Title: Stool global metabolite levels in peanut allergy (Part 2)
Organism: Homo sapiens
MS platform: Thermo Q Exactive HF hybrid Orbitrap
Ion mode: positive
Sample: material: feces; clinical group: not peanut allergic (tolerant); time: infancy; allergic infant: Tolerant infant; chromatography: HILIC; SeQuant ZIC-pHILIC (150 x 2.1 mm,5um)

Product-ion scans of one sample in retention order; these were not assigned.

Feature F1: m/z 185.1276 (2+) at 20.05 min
       m/z          I
---------------------
    64.051        290
    75.076        752
   122.085        224
   138.105        100
   167.104        120
   185.128        999

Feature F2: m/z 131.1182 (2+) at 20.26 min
       m/z          I
---------------------
    72.045         68
    72.082        545
    72.827         41
    75.886         45
    75.958         42
    75.964         45
    79.302         48
   107.870         42
   114.092        999
   131.118        237

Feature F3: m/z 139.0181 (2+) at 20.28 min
       m/z          I
---------------------
    56.966        999
    69.625        180
    70.686        134
    72.552        147
    72.556        172
    72.577        149
    75.624        158
    75.677        187
    75.699        138
    75.719        128
    78.919        136
    79.003        182
    79.033        157
    82.492        139
    82.553        208
    90.411        158
   107.864        168
   122.069        510

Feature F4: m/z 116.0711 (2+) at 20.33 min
       m/z          I
---------------------
    70.066        999
    86.353         45
   107.868         49
   116.071        372
   121.774         63

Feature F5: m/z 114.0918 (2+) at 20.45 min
       m/z          I
---------------------
    69.071         73
    72.438         12
    75.580         12
    75.605         13
    75.655         12
    75.678         12
    78.979         11
    79.055         71
    82.445         12
    82.475         11
    82.532         11
    82.557         11
    86.330         13
    96.082         59
    97.065         15
   107.871         12
   114.092        999
   121.774         14

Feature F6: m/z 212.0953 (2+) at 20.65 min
       m/z          I
---------------------
    58.066         52
    59.050         10
    72.082         41
    88.076         11
    90.092         31
   123.012         27
   168.069         11
   212.095        999

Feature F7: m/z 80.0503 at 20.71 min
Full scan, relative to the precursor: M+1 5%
       m/z          I
---------------------
    53.039         14
    80.050        999

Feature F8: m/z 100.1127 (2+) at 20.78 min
       m/z          I
---------------------
    55.055        569
    83.086        999
   100.113        343

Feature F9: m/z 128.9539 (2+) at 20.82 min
       m/z          I
---------------------
    62.983        234
    64.416         18
    71.903         18
    75.010         20
    78.290         24
    78.308         27
    81.797         24
    81.824         20
    81.829         18
    81.880         18
    85.559         18
    85.587         21
    86.366         20
    89.611         19
    93.931         18
   103.479         18
   128.954        999
   132.399         17

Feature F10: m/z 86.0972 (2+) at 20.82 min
       m/z          I
---------------------
    66.574         11
    66.594         11
    69.071         69
    69.340         16
    72.230         10
    72.235         12
    72.259         17
    72.371         15
    72.392         12
    75.354         11
    75.463         11
    78.645         13
    78.699         11
    78.801         11
    82.236         12
    86.097        999
    96.226         11
   104.234         12

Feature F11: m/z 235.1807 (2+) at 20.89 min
       m/z          I
---------------------
    58.066         60
    86.097        999
   235.181        472

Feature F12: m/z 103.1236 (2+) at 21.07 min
       m/z          I
---------------------
    69.071         53
    86.097        999
